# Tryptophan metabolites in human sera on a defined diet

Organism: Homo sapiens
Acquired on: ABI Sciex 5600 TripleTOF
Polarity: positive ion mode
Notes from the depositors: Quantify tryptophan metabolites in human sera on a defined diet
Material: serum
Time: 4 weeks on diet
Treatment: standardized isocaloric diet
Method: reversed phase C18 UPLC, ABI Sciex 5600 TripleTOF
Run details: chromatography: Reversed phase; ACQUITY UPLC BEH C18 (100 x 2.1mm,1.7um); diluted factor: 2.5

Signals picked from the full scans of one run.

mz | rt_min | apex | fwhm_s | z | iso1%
180.122 | 2.11 | 1.2e2 | 14 | - | -
257.278 | 2.11 | 9.6e1 | 21 | - | -
69.049 | 2.15 | 1.5e2 | 30 | - | -
189.981 | 2.15 | 4.8e1 | 16 | - | -
262.044 | 2.19 | 9.0e2 | 7 | - | -
234.046 | 2.19 | 7.5e2 | 7 | - | -
155.018 | 2.19 | 6.1e2 | 9 | - | -
173.098 | 2.19 | 4.2e2 | 11 | - | -
123.068 | 2.19 | 3.1e2 | 21 | - | -
157.983 | 2.19 | 3.0e2 | 9 | - | -
189.030 | 2.19 | 2.8e2 | 16 | - | -
355.155 | 2.19 | 2.5e2 | 9 | - | -
153.002 | 2.19 | 2.3e2 | 11 | - | -
190.012 | 2.19 | 2.2e2 | 9 | - | -
117.971 | 2.19 | 2.1e2 | 11 | - | -
179.126 | 2.19 | 1.7e2 | 9 | - | -
135.057 | 2.19 | 1.4e2 | 32 | - | -
125.999 | 2.19 | 1.4e2 | 18 | - | -
139.125 | 2.19 | 1.3e2 | 85 | - | -
131.130 | 2.19 | 1.2e2 | 51 | - | -
215.151 | 2.19 | 1.2e2 | 18 | - | -
141.083 | 2.19 | 1.1e2 | 23 | - | -
111.125 | 2.19 | 1.0e2 | 9 | - | -
155.123 | 2.19 | 9.8e1 | 16 | - | -
125.107 | 2.19 | 9.7e1 | 11 | - | -
111.973 | 2.19 | 7.9e1 | 14 | - | -
200.097 | 2.19 | 7.6e1 | 9 | - | -
163.128 | 2.19 | 7.4e1 | 23 | - | -
171.121 | 2.19 | 6.5e1 | 16 | - | -
169.143 | 2.19 | 6.5e1 | 18 | - | -
356.114 | 2.19 | 4.7e1 | 16 | - | -
258.150 | 2.23 | 3.8e2 | 11 | - | -
203.995 | 2.23 | 3.1e2 | 11 | - | -
239.116 | 2.23 | 9.6e1 | 37 | - | -
144.975 | 2.23 | 6.0e1 | 21 | - | -
107.059 | 2.26 | 5.4e2 | 14 | - | -
77.044 | 2.26 | 2.3e2 | 9 | - | -
91.062 | 2.26 | 2.0e2 | 14 | - | -
79.060 | 2.26 | 2.0e2 | 14 | - | -
93.078 | 2.26 | 1.3e2 | 14 | - | -
158.171 | 2.26 | 8.7e1 | 32 | - | -
97.110 | 2.26 | 7.5e1 | 34 | - | -
121.077 | 2.26 | 7.3e1 | 46 | - | -
173.980 | 2.26 | 5.5e1 | 32 | - | -
119.719 | 2.30 | 4.4e2 | 9 | - | -
188.089 | 2.30 | 3.9e2 | 9 | - | -
165.584 | 2.30 | 2.7e2 | 9 | - | -
148.091 | 2.30 | 2.2e2 | 18 | - | -
381.328 | 2.30 | 7.0e1 | 46 | - | -
183.132 | 2.34 | 7.4e2 | 9 | - | -
203.075 | 2.34 | 2.0e2 | 23 | - | -
158.134 | 2.34 | 1.4e2 | 41 | - | -
175.137 | 2.34 | 1.2e2 | 34 | - | -
196.935 | 2.34 | 1.1e2 | 41 | - | -
109.037 | 2.34 | 1.0e2 | 62 | - | -
291.987 | 2.34 | 9.8e1 | 32 | - | -
127.088 | 2.34 | 9.5e1 | 23 | - | -
215.113 | 2.34 | 9.2e1 | 18 | - | -
355.113 | 2.34 | 9.0e1 | 18 | - | -
162.989 | 2.34 | 8.6e1 | 18 | - | -
150.039 | 2.34 | 7.3e1 | 32 | - | -
123.129 | 2.34 | 5.6e1 | 67 | - | -
131.096 | 2.34 | 4.4e1 | 23 | - | -
101.068 | 2.38 | 2.8e2 | 14 | - | -
64.002 | 2.38 | 2.4e2 | 44 | - | -
99.052 | 2.38 | 2.1e2 | 12 | - | -
86.103 | 2.38 | 2.0e2 | 12 | - | -
126.981 | 2.38 | 1.4e2 | 25 | - | -
172.007 | 2.38 | 9.8e1 | 39 | - | -
116.985 | 2.38 | 6.7e1 | 32 | - | -
159.133 | 2.38 | 4.7e1 | 16 | - | -
140.974 | 2.38 | 4.2e1 | 9 | - | -
247.158 | 2.42 | 4.5e2 | 9 | - | -
151.938 | 2.42 | 1.4e2 | 16 | - | -
111.091 | 2.42 | 1.1e2 | 16 | - | -
195.139 | 2.42 | 1.0e2 | 37 | - | -
154.983 | 2.42 | 1.0e2 | 78 | - | -
125.073 | 2.42 | 9.2e1 | 18 | - | -
201.097 | 2.42 | 8.1e1 | 14 | - | -
108.090 | 2.42 | 7.7e1 | 53 | - | -
139.089 | 2.46 | 1.7e2 | 9 | - | -
167.090 | 2.46 | 1.5e2 | 21 | - | -
223.131 | 2.46 | 1.3e2 | 18 | - | -
177.075 | 2.46 | 6.9e1 | 21 | - | -
218.953 | 2.46 | 6.1e1 | 23 | - | -
156.982 | 2.49 | 3.3e2 | 46 | - | -
172.997 | 2.49 | 1.6e2 | 30 | - | -
153.143 | 2.49 | 1.4e2 | 18 | - | -
113.071 | 2.49 | 1.2e2 | 18 | - | -
102.962 | 2.49 | 6.3e1 | 9 | - | -
122.092 | 2.49 | 4.9e1 | 16 | - | -
55.937 | 2.53 | 3.1e2 | 41 | - | -
60.048 | 2.53 | 1.9e2 | 46 | - | -
171.166 | 2.53 | 1.2e2 | 41 | - | -
215.995 | 2.53 | 1.1e2 | 32 | - | -
153.072 | 2.53 | 1.0e2 | 39 | - | -
372.150 | 2.53 | 9.4e1 | 39 | - | -
156.118 | 2.53 | 7.3e1 | 85 | - | -
138.994 | 2.53 | 7.1e1 | 69 | - | -
133.113 | 2.53 | 6.1e1 | 11 | - | -
70.996 | 2.53 | 5.1e1 | 21 | - | -
143.973 | 2.57 | 4.6e2 | 57 | - | -
142.981 | 2.57 | 3.0e2 | 21 | - | -
143.096 | 2.57 | 2.7e2 | 9 | - | -
146.949 | 2.57 | 1.7e2 | 14 | - | -
195.971 | 2.57 | 1.7e2 | 7 | - | -
155.124 | 2.57 | 1.0e2 | 7 | - | -
141.997 | 2.57 | 9.8e1 | 16 | - | -
245.884 | 2.57 | 9.7e1 | 23 | - | -
119.097 | 2.57 | 9.0e1 | 16 | - | -
75.050 | 2.57 | 8.9e1 | 122 | - | -
102.022 | 2.57 | 6.2e1 | 25 | - | -
75.951 | 2.57 | 4.9e1 | 32 | - | -
131.964 | 2.57 | 4.7e1 | 16 | - | -
144.080 | 2.61 | 3.8e2 | 14 | - | -
185.101 | 2.61 | 2.7e2 | 18 | - | -
98.068 | 2.61 | 2.2e2 | 18 | - | -
166.066 | 2.61 | 1.6e2 | 9 | - | -
335.166 | 2.61 | 1.2e2 | 11 | - | -
262.889 | 2.61 | 1.0e2 | 18 | - | -
70.070 | 2.61 | 8.8e1 | 23 | - | -
239.120 | 2.61 | 8.7e1 | 16 | - | -
197.982 | 2.61 | 8.3e1 | 41 | - | -
239.169 | 2.61 | 6.6e1 | 28 | - | -
100.049 | 2.61 | 3.7e1 | 21 | - | -
211.132 | 2.65 | 1.8e2 | 14 | - | -
68.999 | 2.65 | 8.7e1 | 37 | - | -
310.167 | 2.69 | 4.5e2 | 12 | - | -
278.266 | 2.76 | 2.8e2 | 14 | - | -
126.978 | 2.76 | 2.5e2 | 28 | - | -
358.246 | 2.76 | 8.0e1 | 39 | - | -
371.365 | 2.76 | 7.4e1 | 28 | - | -
157.101 | 2.76 | 7.1e1 | 23 | - | -
227.165 | 2.76 | 6.8e1 | 18 | - | -
97.037 | 2.76 | 4.1e1 | 32 | - | -
353.363 | 2.80 | 8.2e2 | 14 | 1 | 26
225.284 | 2.80 | 7.1e2 | 14 | - | -
218.073 | 2.80 | 6.8e2 | 14 | - | -
97.975 | 2.80 | 6.1e2 | 18 | - | -
136.075 | 2.80 | 5.8e2 | 46 | - | -
391.335 | 2.80 | 5.7e2 | 11 | - | -
115.974 | 2.80 | 5.6e2 | 18 | - | -
99.977 | 2.80 | 4.9e2 | 44 | - | -
175.996 | 2.80 | 4.4e2 | 11 | - | -
220.208 | 2.80 | 3.7e2 | 14 | - | -
230.126 | 2.80 | 3.4e2 | 16 | - | -
220.137 | 2.80 | 3.2e2 | 14 | - | -
141.004 | 2.80 | 3.1e2 | 55 | - | -
128.082 | 2.80 | 3.0e2 | 28 | - | -
148.948 | 2.80 | 2.9e2 | 11 | - | -
199.129 | 2.80 | 2.8e2 | 14 | - | -
293.890 | 2.80 | 2.7e2 | 16 | - | -
384.352 | 2.80 | 2.6e2 | 11 | - | -
140.001 | 2.80 | 2.6e2 | 11 | - | -
167.935 | 2.80 | 2.6e2 | 14 | - | -
243.914 | 2.80 | 2.0e2 | 14 | - | -
241.912 | 2.80 | 1.9e2 | 18 | - | -
172.115 | 2.80 | 1.9e2 | 14 | - | -
108.055 | 2.80 | 1.8e2 | 11 | - | -
258.919 | 2.80 | 1.8e2 | 21 | - | -
122.108 | 2.80 | 1.8e2 | 32 | - | -
56.968 | 2.80 | 1.8e2 | 32 | - | -
129.983 | 2.80 | 1.6e2 | 28 | - | -
158.135 | 2.80 | 1.6e2 | 39 | - | -
148.112 | 2.80 | 1.5e2 | 16 | - | -
163.956 | 2.80 | 1.4e2 | 14 | - | -
373.144 | 2.80 | 1.4e2 | 14 | - | -
113.143 | 2.80 | 1.4e2 | 16 | - | -
170.113 | 2.80 | 1.3e2 | 14 | - | -
223.932 | 2.80 | 1.3e2 | 21 | - | -
223.089 | 2.80 | 1.3e2 | 11 | - | -
185.005 | 2.80 | 1.2e2 | 37 | - | -
188.112 | 2.80 | 1.2e2 | 11 | - | -
103.966 | 2.80 | 1.1e2 | 30 | - | -
159.130 | 2.80 | 1.1e2 | 16 | - | -
83.066 | 2.80 | 1.0e2 | 21 | - | -
210.952 | 2.80 | 1.0e2 | 16 | - | -
116.937 | 2.80 | 9.9e1 | 16 | - | -
212.904 | 2.80 | 9.3e1 | 23 | - | -
143.005 | 2.80 | 8.4e1 | 14 | - | -
100.941 | 2.80 | 7.8e1 | 55 | - | -
190.126 | 2.80 | 7.8e1 | 18 | - | -
121.041 | 2.80 | 6.9e1 | 21 | - | -
105.964 | 2.80 | 5.8e1 | 25 | - | -
96.670 | 2.80 | 5.6e1 | 28 | - | -
204.030 | 2.84 | 9.3e2 | 9 | - | -
189.064 | 2.84 | 5.9e2 | 9 | - | -
156.003 | 2.84 | 3.9e2 | 9 | - | -
143.050 | 2.84 | 2.2e2 | 14 | - | -
56.053 | 2.84 | 7.2e1 | 37 | - | -
180.084 | 2.84 | 5.8e1 | 18 | - | -
327.118 | 2.84 | 5.5e1 | 18 | - | -
133.114 | 2.84 | 3.9e1 | 18 | - | -
137.147 | 2.84 | 3.4e1 | 32 | - | -
100.120 | 2.88 | 1.9e2 | 14 | - | -
135.959 | 2.88 | 1.3e2 | 51 | - | -
115.096 | 2.88 | 1.1e2 | 21 | - | -
183.132 | 2.88 | 1.0e2 | 18 | - | -
239.117 | 2.88 | 9.0e1 | 32 | - | -
182.100 | 2.92 | 1.4e2 | 21 | - | -
87.051 | 2.92 | 7.2e1 | 46 | - | -
182.983 | 2.92 | 6.8e1 | 55 | - | -
135.129 | 2.92 | 4.4e1 | 28 | - | -
146.095 | 2.92 | 4.2e1 | 21 | - | -
128.964 | 2.95 | 5.1e2 | 9 | - | -
80.055 | 2.95 | 4.0e2 | 14 | - | -
123.067 | 2.95 | 4.0e2 | 62 | - | -
159.979 | 2.95 | 3.6e2 | 57 | - | -
383.347 | 2.95 | 3.4e2 | 14 | - | -
275.920 | 2.95 | 3.0e2 | 14 | - | -
221.179 | 2.95 | 2.6e2 | 16 | - | -
145.969 | 2.95 | 2.5e2 | 46 | - | -
107.960 | 2.95 | 2.4e2 | 12 | - | -
195.139 | 2.95 | 2.0e2 | 21 | - | -
147.128 | 2.95 | 1.8e2 | 12 | - | -
87.951 | 2.95 | 1.8e2 | 14 | - | -
154.103 | 2.95 | 1.6e2 | 7 | - | -
104.018 | 2.95 | 1.3e2 | 32 | - | -
125.977 | 2.95 | 1.1e2 | 12 | - | -
355.112 | 2.95 | 9.5e1 | 23 | - | -
144.971 | 2.95 | 9.1e1 | 18 | - | -
202.976 | 2.95 | 8.9e1 | 37 | - | -
82.020 | 2.95 | 8.5e1 | 25 | - | -
195.968 | 2.95 | 7.0e1 | 41 | - | -
91.512 | 2.95 | 6.0e1 | 18 | - | -
122.075 | 2.95 | 4.7e1 | 25 | - | -
213.143 | 2.99 | 5.3e1 | 18 | - | -
207.126 | 3.03 | 8.8e2 | 9 | - | -
130.078 | 3.03 | 8.3e2 | 7 | - | -
227.105 | 3.03 | 7.3e2 | 12 | - | -
160.092 | 3.03 | 3.9e2 | 7 | - | -
130.172 | 3.03 | 2.7e2 | 12 | - | -
91.062 | 3.03 | 2.5e2 | 14 | - | -
122.092 | 3.03 | 1.8e2 | 11 | - | -
186.132 | 3.03 | 1.8e2 | 14 | - | -
258.132 | 3.03 | 1.6e2 | 18 | - | -
174.096 | 3.03 | 1.4e2 | 23 | - | -
192.087 | 3.03 | 1.3e2 | 12 | - | -
157.113 | 3.03 | 1.2e2 | 12 | - | -
211.167 | 3.03 | 1.2e2 | 21 | - | -
193.143 | 3.03 | 1.1e2 | 30 | - | -
181.120 | 3.03 | 8.8e1 | 16 | - | -
156.118 | 3.03 | 8.1e1 | 23 | - | -
172.012 | 3.03 | 7.1e1 | 14 | - | -
225.100 | 3.07 | 7.6e2 | 21 | - | -
130.099 | 3.07 | 4.5e2 | 9 | - | -
117.068 | 3.07 | 4.3e2 | 7 | - | -
149.075 | 3.07 | 3.6e2 | 11 | - | -
141.069 | 3.07 | 2.9e2 | 9 | - | -
113.070 | 3.07 | 2.8e2 | 7 | - | -
84.087 | 3.07 | 2.0e2 | 9 | - | -
102.100 | 3.07 | 1.6e2 | 12 | - | -
262.889 | 3.07 | 1.3e2 | 32 | - | -
95.058 | 3.07 | 1.1e2 | 14 | - | -
115.065 | 3.07 | 1.1e2 | 16 | - | -
219.133 | 3.07 | 9.9e1 | 16 | - | -
113.118 | 3.07 | 9.7e1 | 57 | - | -
158.019 | 3.07 | 6.8e1 | 23 | - | -
217.130 | 3.11 | 6.8e2 | 21 | - | -
195.144 | 3.11 | 1.8e2 | 30 | - | -
202.130 | 3.11 | 1.3e2 | 30 | - | -
104.080 | 3.11 | 8.9e1 | 55 | - | -
303.920 | 3.11 | 6.3e1 | 18 | - | -
218.013 | 3.15 | 3.6e2 | 16 | - | -
142.101 | 3.18 | 3.6e2 | 14 | - | -
158.098 | 3.18 | 3.6e2 | 14 | - | -
125.072 | 3.18 | 3.4e2 | 11 | - | -
112.086 | 3.18 | 2.5e2 | 9 | - | -
194.139 | 3.18 | 2.4e2 | 14 | - | -
187.114 | 3.18 | 2.4e2 | 11 | - | -
180.083 | 3.18 | 2.2e2 | 14 | - | -
110.970 | 3.18 | 2.0e2 | 18 | - | -
140.085 | 3.18 | 1.3e2 | 18 | - | -
178.106 | 3.18 | 1.2e2 | 16 | - | -
293.884 | 3.18 | 1.1e2 | 14 | - | -
115.049 | 3.18 | 1.1e2 | 7 | - | -
384.351 | 3.18 | 1.1e2 | 32 | - | -
160.981 | 3.18 | 1.1e2 | 53 | - | -
247.924 | 3.18 | 1.0e2 | 23 | - | -
358.251 | 3.18 | 9.2e1 | 18 | - | -
211.133 | 3.18 | 9.1e1 | 21 | - | -
155.126 | 3.18 | 7.8e1 | 21 | - | -
184.982 | 3.18 | 7.5e1 | 18 | - | -
227.966 | 3.18 | 7.5e1 | 30 | - | -
152.086 | 3.18 | 7.3e1 | 11 | - | -
168.119 | 3.18 | 7.2e1 | 37 | - | -
102.964 | 3.18 | 6.7e1 | 18 | - | -
155.018 | 3.18 | 6.5e1 | 16 | - | -
140.976 | 3.18 | 6.0e1 | 28 | - | -
295.885 | 3.18 | 5.4e1 | 18 | - | -
163.128 | 3.18 | 5.3e1 | 41 | - | -
163.094 | 3.18 | 5.3e1 | 14 | - | -
100.048 | 3.18 | 5.2e1 | 23 | - | -
185.102 | 3.22 | 6.9e2 | 14 | - | -
121.076 | 3.22 | 2.1e2 | 9 | - | -
107.058 | 3.22 | 1.0e2 | 16 | - | -
133.114 | 3.22 | 4.3e1 | 18 | - | -
155.086 | 3.26 | 8.5e2 | 11 | 1 | 9
137.073 | 3.26 | 5.3e2 | 9 | - | -
220.137 | 3.26 | 2.4e2 | 23 | - | -
127.088 | 3.26 | 2.2e2 | 16 | - | -
187.081 | 3.26 | 2.0e2 | 32 | - | -
81.077 | 3.26 | 1.8e2 | 11 | - | -
143.050 | 3.26 | 1.7e2 | 14 | - | -
121.040 | 3.26 | 1.7e2 | 16 | - | -
153.071 | 3.26 | 1.4e2 | 16 | - | -
279.195 | 3.26 | 1.2e2 | 14 | - | -
130.020 | 3.26 | 1.0e2 | 18 | - | -
144.997 | 3.26 | 9.5e1 | 18 | - | -
322.911 | 3.26 | 9.3e1 | 18 | - | -
124.098 | 3.26 | 9.1e1 | 14 | - | -
139.016 | 3.26 | 8.6e1 | 11 | - | -
131.963 | 3.26 | 7.7e1 | 14 | - | -
221.178 | 3.26 | 7.7e1 | 51 | - | -
181.953 | 3.26 | 7.4e1 | 16 | - | -
114.064 | 3.26 | 7.1e1 | 16 | - | -
111.018 | 3.26 | 6.4e1 | 14 | - | -
123.092 | 3.26 | 6.3e1 | 32 | - | -
75.950 | 3.26 | 6.1e1 | 14 | - | -
68.998 | 3.26 | 5.2e1 | 9 | - | -
167.088 | 3.30 | 2.6e2 | 18 | - | -
110.070 | 3.30 | 1.8e2 | 34 | - | -
197.936 | 3.30 | 1.5e2 | 18 | - | -
191.957 | 3.30 | 9.7e1 | 57 | - | -
146.948 | 3.30 | 6.8e1 | 23 | - | -
109.038 | 3.30 | 6.6e1 | 62 | - | -
170.135 | 3.30 | 6.4e1 | 16 | - | -
224.094 | 3.30 | 5.8e1 | 18 | - | -
215.150 | 3.30 | 5.6e1 | 16 | - | -
197.113 | 3.30 | 4.8e1 | 18 | - | -
81.059 | 3.30 | 4.2e1 | 23 | - | -
118.134 | 3.30 | 3.4e1 | 39 | - | -
157.101 | 3.34 | 4.3e2 | 9 | - | -
208.967 | 3.34 | 4.1e2 | 34 | - | -
225.283 | 3.34 | 2.6e2 | 18 | - | -
270.922 | 3.34 | 2.6e2 | 23 | - | -
275.924 | 3.34 | 2.2e2 | 30 | - | -
98.992 | 3.34 | 2.2e2 | 32 | - | -
225.982 | 3.34 | 2.1e2 | 12 | - | -
212.904 | 3.34 | 2.0e2 | 14 | - | -
234.012 | 3.34 | 1.7e2 | 14 | - | -
217.886 | 3.34 | 1.7e2 | 21 | - | -
234.118 | 3.34 | 1.3e2 | 21 | - | -
97.073 | 3.34 | 1.2e2 | 9 | - | -
162.014 | 3.34 | 1.2e2 | 32 | - | -
133.042 | 3.34 | 1.0e2 | 14 | - | -
111.090 | 3.34 | 1.0e2 | 18 | - | -
179.125 | 3.34 | 9.8e1 | 23 | - | -
146.132 | 3.34 | 9.6e1 | 7 | - | -
115.950 | 3.34 | 9.1e1 | 78 | - | -
141.178 | 3.34 | 8.7e1 | 30 | - | -
269.000 | 3.34 | 7.4e1 | 18 | - | -
116.983 | 3.34 | 7.3e1 | 23 | - | -
232.139 | 3.34 | 6.9e1 | 28 | - | -
198.133 | 3.34 | 6.4e1 | 18 | - | -
273.925 | 3.34 | 5.6e1 | 18 | - | -
125.119 | 3.38 | 6.6e2 | 12 | - | -
139.089 | 3.38 | 3.8e2 | 14 | - | -
203.114 | 3.38 | 1.8e2 | 21 | - | -
288.936 | 3.38 | 9.7e1 | 16 | - | -
172.009 | 3.38 | 8.4e1 | 18 | - | -
351.350 | 3.38 | 7.8e1 | 28 | - | -
189.030 | 3.38 | 5.1e1 | 18 | - | -
111.127 | 3.38 | 4.2e1 | 16 | - | -
210.948 | 3.41 | 6.0e2 | 14 | - | -
158.134 | 3.41 | 2.0e2 | 30 | - | -
101.068 | 3.41 | 1.7e2 | 16 | - | -
136.935 | 3.41 | 1.7e2 | 28 | - | -
193.941 | 3.41 | 1.6e2 | 21 | - | -
161.988 | 3.41 | 1.5e2 | 21 | - | -
230.128 | 3.41 | 1.4e2 | 18 | - | -
141.083 | 3.41 | 1.2e2 | 18 | - | -
309.879 | 3.41 | 9.7e1 | 30 | - | -
465.504 | 3.41 | 9.2e1 | 21 | - | -
83.056 | 3.41 | 9.2e1 | 41 | - | -
153.109 | 3.41 | 7.4e1 | 32 | - | -
150.143 | 3.41 | 6.8e1 | 34 | - | -
209.141 | 3.41 | 6.7e1 | 18 | - | -
113.070 | 3.41 | 4.5e1 | 16 | - | -
142.100 | 3.45 | 4.0e2 | 16 | - | -
171.098 | 3.45 | 1.1e2 | 30 | - | -
74.065 | 3.45 | 8.6e1 | 37 | - | -
84.087 | 3.45 | 6.1e1 | 21 | - | -
115.066 | 3.45 | 4.3e1 | 18 | - | -
55.937 | 3.53 | 3.1e2 | 16 | - | -
59.053 | 3.53 | 1.3e2 | 64 | - | -
171.129 | 3.53 | 1.0e2 | 14 | - | -
70.071 | 3.53 | 6.0e1 | 18 | - | -
99.089 | 3.53 | 5.9e1 | 46 | - | -
79.006 | 3.53 | 5.6e1 | 32 | - | -
85.001 | 3.53 | 5.3e1 | 44 | - | -
121.112 | 3.61 | 7.7e1 | 14 | - | -
225.151 | 3.64 | 8.3e1 | 28 | - | -
100.084 | 3.68 | 1.0e3 | 9 | - | -
169.036 | 3.68 | 4.8e2 | 7 | - | -
168.080 | 3.68 | 3.1e2 | 12 | - | -
72.086 | 3.68 | 2.2e2 | 9 | - | -
155.018 | 3.68 | 2.0e2 | 12 | - | -
279.191 | 3.68 | 6.3e1 | 30 | - | -
358.246 | 3.68 | 5.2e1 | 18 | - | -
